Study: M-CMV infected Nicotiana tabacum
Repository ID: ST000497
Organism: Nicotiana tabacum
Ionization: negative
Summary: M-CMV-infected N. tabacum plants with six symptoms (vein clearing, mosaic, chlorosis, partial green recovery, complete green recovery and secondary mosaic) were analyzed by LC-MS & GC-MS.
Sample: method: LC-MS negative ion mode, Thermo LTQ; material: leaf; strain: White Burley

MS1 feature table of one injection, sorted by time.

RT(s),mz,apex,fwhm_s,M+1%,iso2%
33,191.0,5.0e5,2,6,2
34,173.0,3.3e4,2,7,-
34,409.1,5.7e3,2,16,-
34,391.1,5.7e3,2,-,-
35,288.9,2.5e4,4,-,-
35,194.9,1.8e5,2,3,7
35,266.8,1.2e5,3,9,-
35,230.9,9.7e4,2,-,-
35,266.2,1.8e4,4,-,-
35,89.1,1.7e4,4,-,-
35,292.8,1.0e4,2,-,-
36,132.9,4.0e6,3,4,-
36,275.0,1.0e5,3,10,14
36,115.1,7.5e4,3,6,-
36,117.1,4.6e4,3,-,-
36,274.1,3.6e4,3,-,-
36,351.1,8.8e3,3,-,-
36,305.0,7.8e3,2,-,-
36,111.5,7.2e3,2,-,-
36,357.0,6.7e3,3,-,-
36,259.0,6.1e3,4,-,-
36,232.9,6.0e3,4,-,-
36,88.2,4.6e3,3,-,-
36,103.1,3.1e4,3,-,-
36,95.1,2.6e4,5,-,-
36,144.9,2.0e4,3,-,-
36,307.0,1.6e4,3,-,-
36,206.9,1.0e4,3,-,-
36,333.1,9.4e3,4,-,-
37,146.0,2.1e5,2,15,-
37,342.8,1.5e4,1,-,-
37,427.1,5.6e3,2,-,-
37,191.0,5.1e5,2,7,2
37,135.0,3.9e5,2,6,2
37,97.0,2.4e5,3,3,-
37,208.9,1.5e5,2,-,-
37,99.0,7.4e4,2,3,-
37,105.0,3.6e4,2,-,-
37,81.0,2.8e4,2,-,-
37,253.0,1.2e4,2,-,-
37,324.8,1.2e4,1,-,-
37,268.9,1.1e4,2,-,-
37,171.0,9.7e3,2,-,-
37,270.9,9.3e3,2,-,-
37,129.2,9.3e3,2,-,-
37,383.0,9.2e3,1,-,-
37,344.9,8.3e3,2,-,-
37,279.0,8.0e3,2,-,-
37,419.0,7.3e3,3,-,-
37,83.1,6.5e3,2,-,-
37,290.1,5.8e3,1,-,-
37,347.0,5.2e3,3,-,-
37,405.1,5.1e3,3,-,-
37,201.1,4.8e3,2,-,-
38,197.9,1.5e4,2,18,18
38,254.0,1.4e4,2,-,-
38,227.0,6.8e3,3,-,-
38,175.1,6.1e3,3,-,-
38,229.0,4.8e3,2,-,-
38,235.9,1.5e4,3,-,-
38,137.9,1.2e4,2,13,19
38,108.1,1.1e4,3,-,-
38,234.9,8.3e3,2,-,-
38,210.9,6.4e3,3,-,-
38,220.1,5.2e3,2,-,-
38,334.7,5.1e3,1,-,-
38,309.9,5.0e3,3,-,-
39,125.0,1.7e5,3,-,-
39,131.1,3.3e4,3,-,-
39,210.0,2.4e4,2,-,-
39,236.9,1.2e4,2,-,-
39,337.9,8.1e3,2,-,-
39,336.8,6.6e3,3,-,-
39,238.9,6.3e3,2,-,-
39,438.8,5.4e3,3,-,-
39,437.8,5.1e3,2,-,-
39,767.9,4.7e3,4,-,-
39,162.9,2.8e5,2,5,11
39,161.9,1.1e5,3,-,-
39,263.9,5.5e4,2,15,-
39,262.9,4.1e4,2,-,-
39,261.9,2.9e4,2,-,-
39,364.9,2.2e4,2,-,-
39,363.8,2.0e4,3,-,-
39,362.8,1.9e4,2,-,-
39,465.8,1.9e4,2,-,-
39,464.7,1.7e4,1,-,-
39,566.7,1.2e4,2,38,-
39,502.9,9.2e3,2,42,-
39,400.7,9.1e3,2,-,-
39,604.0,9.1e3,2,-,-
39,667.7,7.5e3,2,68,-
39,367.0,6.8e3,5,-,-
39,467.8,6.7e3,2,30,-
39,768.8,6.0e3,3,71,-
39,130.1,5.6e3,3,-,-
39,568.9,5.4e3,3,-,-
39,704.7,4.9e3,3,66,-
39,124.0,2.6e5,4,-,-
39,260.9,2.3e4,3,-,-
39,361.8,1.3e4,2,-,-
39,360.7,9.4e3,2,-,-
39,501.8,9.1e3,2,-,-
39,399.8,8.0e3,3,-,-
39,401.8,6.4e3,2,-,-
39,463.0,5.6e3,3,-,-
39,568.6,5.4e3,3,-,-
39,398.8,5.0e3,3,-,-
40,246.1,9.4e3,3,-,-
40,245.1,8.4e3,3,-,-
40,388.0,6.1e3,4,-,-
40,219.0,5.7e3,12,-,-
40,247.1,5.6e3,5,-,-
40,486.9,4.7e3,3,-,-
40,249.1,1.3e5,3,9,-
40,145.1,5.9e4,3,-,-
40,286.0,2.7e4,3,-,-
40,118.1,2.0e4,2,-,-
40,268.0,1.7e4,3,-,-
40,287.0,1.4e4,2,27,-
40,305.2,1.2e4,2,-,-
40,370.0,1.2e4,2,-,-
40,285.1,1.1e4,3,-,-
40,449.0,8.0e3,2,40,-
40,378.0,7.5e3,3,-,-
40,230.1,6.6e3,2,-,-
40,511.0,5.5e3,2,-,-
40,324.0,5.2e3,3,-,-
40,284.0,5.0e3,4,-,-
41,186.1,5.1e5,2,8,3
41,185.2,1.6e5,2,-,-
41,191.0,1.5e5,2,7,3
41,373.1,1.0e5,2,22,8
41,184.3,4.2e4,2,-,-
41,232.1,4.0e4,2,25,-
41,332.2,3.5e4,2,14,-
41,222.1,3.5e4,2,-,-
41,372.2,3.5e4,2,-,-
41,411.1,3.2e4,2,20,17
41,224.0,2.0e4,3,-,-
41,167.2,2.0e4,3,-,-
41,248.1,1.9e4,3,-,-
41,105.1,1.7e4,3,11,-
41,410.2,1.5e4,2,-,-
41,149.1,1.3e4,6,-,-
41,381.3,1.1e4,2,-,-
41,231.1,1.1e4,3,-,-
41,166.2,1.1e4,3,-,-
41,168.2,1.0e4,2,-,-
41,117.1,8.0e3,6,-,-
41,341.1,7.7e3,5,-,-
41,371.1,7.3e3,4,-,-
41,380.2,6.9e3,2,-,-
41,183.2,6.8e3,3,-,-
41,636.1,6.6e3,2,49,-
41,104.1,6.3e3,4,-,-
41,92.1,6.2e3,31,-,-
41,325.1,5.9e3,3,-,-
41,221.1,5.9e3,3,-,-
41,148.1,5.8e3,4,-,-
41,433.1,5.8e3,3,-,-
41,270.1,5.7e3,3,-,-
41,349.1,5.4e3,4,-,-
41,322.1,5.2e3,4,-,-
41,369.1,5.0e3,3,-,-
41,409.1,4.5e3,2,-,-
41,366.1,2.3e4,3,-,-
41,129.1,1.2e4,10,-,-
41,225.0,1.1e4,3,-,-
41,404.1,9.0e3,3,-,-
41,215.1,7.8e3,2,-,-
42,179.1,1.5e5,3,8,3
42,133.0,7.7e4,6,10,-
42,242.1,3.1e4,4,9,6
42,121.1,8.1e3,28,-,-
42,151.1,6.9e3,3,-,-
42,173.2,6.9e3,4,-,-
42,226.0,5.4e3,3,-,-
42,217.0,5.4e3,8,-,-
42,87.0,2.1e4,4,-,-
42,208.1,1.1e4,3,-,-
42,164.1,8.9e3,3,-,-
42,279.0,8.2e3,4,-,-
42,88.1,7.6e3,15,-,-
42,98.4,4.7e3,2,-,-
42,207.2,4.7e3,3,-,-
43,175.1,6.6e3,3,-,-
43,128.1,4.7e3,3,-,-
43,364.1,1.3e4,2,-,-
43,368.1,5.5e3,2,-,-
43,103.1,6.7e3,7,-,-
44,91.0,4.0e4,3,-,-
44,260.8,2.3e4,7,-,-
44,119.0,1.2e4,21,-,-
44,298.9,7.6e3,5,-,-
44,101.1,7.1e3,28,-,-
44,161.0,1.1e5,8,-,-
44,114.1,9.1e3,2,-,-
44,360.7,8.2e3,3,-,-
44,259.0,7.3e3,2,-,-
44,200.9,7.2e3,8,21,-
44,355.1,7.1e3,3,39,-
44,157.1,6.4e3,12,-,-
44,354.2,5.2e3,3,-,-
45,453.1,1.4e4,3,27,14
45,415.2,4.2e4,3,21,6
45,437.1,6.3e3,3,-,-
46,253.1,3.1e4,2,-,-
46,160.3,1.3e4,3,-,-
47,158.1,8.2e3,3,-,-
47,284.1,6.5e3,2,-,-
47,222.7,1.9e4,30,-,-
48,188.1,5.7e3,2,-,-
49,683.0,4.7e3,2,38,-
50,341.2,1.5e5,2,13,4
50,404.1,1.6e4,2,18,6
50,363.0,1.4e4,2,24,20
50,422.9,1.3e4,2,19,20
50,440.9,5.5e3,2,20,-
50,387.1,5.4e3,2,30,12
52,116.1,1.7e4,4,-,-
53,174.1,4.7e3,3,-,-
64,151.0,3.2e5,2,7,5
64,209.0,1.4e4,2,21,24
64,343.1,1.1e4,2,25,24
64,312.6,6.6e3,4,-,-
65,268.9,5.2e3,3,13,-
65,148.1,4.8e3,2,-,-
68,122.0,5.4e3,3,-,-
69,330.1,2.5e4,3,17,4
70,246.8,3.7e4,1,12,-
70,123.1,1.5e4,2,-,-
70,203.0,8.1e3,2,14,-
70,218.0,1.4e5,1,11,5
71,309.1,1.5e4,2,14,4
71,180.1,9.9e3,4,-,-
73,168.0,2.2e4,3,12,-
75,242.1,5.3e3,4,-,-
76,244.0,1.1e4,3,12,8
77,297.1,6.6e3,3,14,-
79,500.2,7.7e3,2,29,7
82,243.0,1.6e5,2,10,2
82,111.1,1.0e4,3,-,-
82,306.0,2.5e4,2,24,7
82,279.0,8.6e3,2,22,-
83,377.0,1.1e4,2,15,4
83,191.0,9.0e3,3,-,-
83,133.0,5.5e5,2,6,-
83,222.5,6.2e3,3,-,-
84,130.2,2.4e4,3,16,-
84,341.1,6.3e3,2,19,-
85,218.1,6.2e4,2,12,2
86,236.9,1.2e4,2,11,-
86,243.0,4.7e4,2,11,7
87,346.1,1.8e4,2,13,3
88,166.0,7.0e3,4,-,-
94,385.1,3.1e4,1,19,3
94,138.0,5.2e3,3,-,-
95,282.1,4.4e4,1,19,-
95,353.1,1.2e4,3,17,17
96,134.0,2.2e5,2,8,-
96,196.9,3.4e4,2,8,-
96,293.1,6.2e3,2,19,10
96,260.9,1.1e4,2,18,-
99,293.1,7.6e3,2,-,-
99,446.2,6.6e3,2,22,6
100,309.1,5.8e3,2,-,-
101,430.2,4.9e3,2,24,9
103,330.2,8.9e3,2,17,4
104,136.0,6.5e3,4,-,-
104,187.0,8.5e3,2,15,-
105,372.1,5.8e3,2,20,8
108,251.1,1.5e4,2,12,-
108,307.2,6.6e3,2,16,9
109,504.2,5.4e3,2,27,7
111,354.9,1.1e4,2,18,-
115,172.1,1.6e5,2,11,1
115,171.2,8.8e4,2,-,-
115,170.2,5.3e4,2,-,-
115,146.0,6.4e3,33,-,-
115,169.2,1.7e4,2,-,-
116,337.2,5.1e4,2,17,3
116,353.1,1.2e4,2,21,12
117,164.0,1.1e5,2,15,-
127,592.3,4.9e3,2,35,17
128,367.2,2.8e4,2,20,5
130,439.3,1.4e4,2,32,11
130,208.1,1.1e6,2,13,2
130,417.1,2.1e5,2,25,5
130,254.0,1.4e4,2,-,-
130,625.9,1.4e4,2,32,5
130,415.5,1.2e4,2,-,-
130,648.5,1.2e4,2,54,25
130,664.4,1.1e4,2,45,-
130,455.3,7.4e3,3,-,-
130,207.2,1.1e5,2,-,-
130,206.3,8.1e3,2,-,-
131,203.1,2.3e4,2,16,-
135,307.2,5.2e3,2,19,-
137,368.0,2.5e4,2,18,5
137,337.1,1.4e4,2,17,4
142,526.1,1.1e4,2,29,6
142,450.2,5.9e3,3,24,10
144,368.0,3.8e4,2,19,3
144,350.1,1.5e4,2,17,-
145,299.1,8.1e3,2,18,-
145,337.2,3.0e4,2,19,4
148,421.2,6.6e3,2,19,11
148,194.9,6.0e3,2,13,-
148,146.0,5.2e3,45,-,-
149,349.2,5.2e3,3,30,-
150,351.2,1.6e4,2,17,6
153,367.1,4.6e3,2,-,-
154,126.1,2.1e4,3,16,-
154,467.2,8.9e3,2,25,12
158,371.2,4.7e3,2,25,-
161,319.0,2.5e4,2,17,3
164,450.1,1.9e4,2,24,6
164,319.1,1.7e4,3,18,6
166,683.0,5.0e3,2,26,13
167,472.3,8.2e3,2,27,7
169,697.0,4.6e3,3,39,13
175,686.4,4.3e4,2,36,11
175,293.1,2.0e4,2,16,-
176,243.8,8.8e3,2,27,-
176,234.1,6.2e3,2,-,-
176,198.0,1.6e6,2,10,-
176,200.0,5.1e5,2,10,1
176,396.9,2.0e5,2,27,-
176,398.9,1.3e5,2,21,28
176,419.1,1.4e4,2,22,-
176,620.3,1.1e4,2,42,-
176,600.1,1.1e4,2,26,-
176,821.0,1.0e4,2,48,-
176,421.2,1.0e4,2,20,22
176,282.0,9.5e3,3,-,-
176,618.3,8.6e3,2,46,-
176,634.2,8.3e3,2,31,-
176,636.3,7.9e3,2,43,-
176,819.0,7.4e3,2,44,-
176,823.0,7.0e3,2,40,18
176,638.2,5.2e3,2,24,-
176,602.1,4.9e3,2,38,-
176,622.3,4.9e3,2,39,-
176,470.0,6.8e3,2,26,-
176,467.3,4.6e3,2,-,-
177,702.3,9.6e4,2,37,10
177,468.0,1.8e4,2,-,-
177,269.1,1.6e4,2,20,11
179,681.0,1.7e4,2,31,9
180,331.1,5.5e3,2,24,9
181,716.3,6.5e3,2,-,-
182,255.2,1.7e4,3,16,4
183,146.0,5.0e3,13,-,-
184,716.3,9.1e3,3,42,-
184,350.2,8.6e3,2,27,8
185,686.3,2.8e4,2,37,10
185,385.3,8.4e3,4,28,-
186,702.3,2.5e4,2,35,10
186,385.2,7.4e3,4,32,-
188,387.2,1.1e4,2,24,-
188,430.9,6.4e3,2,22,-
188,206.9,4.6e3,3,20,-
190,486.8,7.5e4,2,25,-
190,485.0,3.1e4,3,-,-
190,484.2,3.1e4,2,-,-
190,716.3,1.4e4,3,41,11
190,328.0,5.2e3,3,-,-
190,684.4,5.0e3,2,34,-
190,242.1,4.4e5,2,10,-
190,244.0,4.2e5,2,10,1
190,486.2,3.1e4,2,-,-
190,488.8,3.0e4,2,17,-
190,509.1,7.8e3,2,-,-
190,326.0,5.7e3,3,-,-
191,779.8,1.3e4,3,31,12
191,777.9,9.7e3,3,64,-
191,226.1,8.3e3,2,-,-
191,725.4,4.7e3,2,45,14
194,698.3,2.2e4,2,33,17
194,535.3,3.6e4,3,28,6
194,598.1,9.0e3,5,30,9
199,803.1,6.9e3,2,47,24
201,821.4,9.8e3,3,46,14
201,821.2,4.7e3,4,-,-
207,449.2,3.4e4,2,23,9
207,837.2,5.3e3,2,48,-
207,454.8,5.2e3,2,39,15
208,411.0,1.1e4,2,22,-
211,484.1,4.5e4,2,22,-
211,486.2,1.8e4,2,19,6
212,299.2,1.0e4,2,17,-
213,144.1,9.7e3,2,-,-
216,299.2,5.0e3,2,-,-
216,422.2,8.3e3,2,21,-
216,835.4,5.9e3,2,29,20
218,413.2,9.3e3,2,22,-
219,821.3,9.7e4,3,46,14
219,843.2,4.9e3,2,39,-
222,481.3,4.8e3,3,28,-
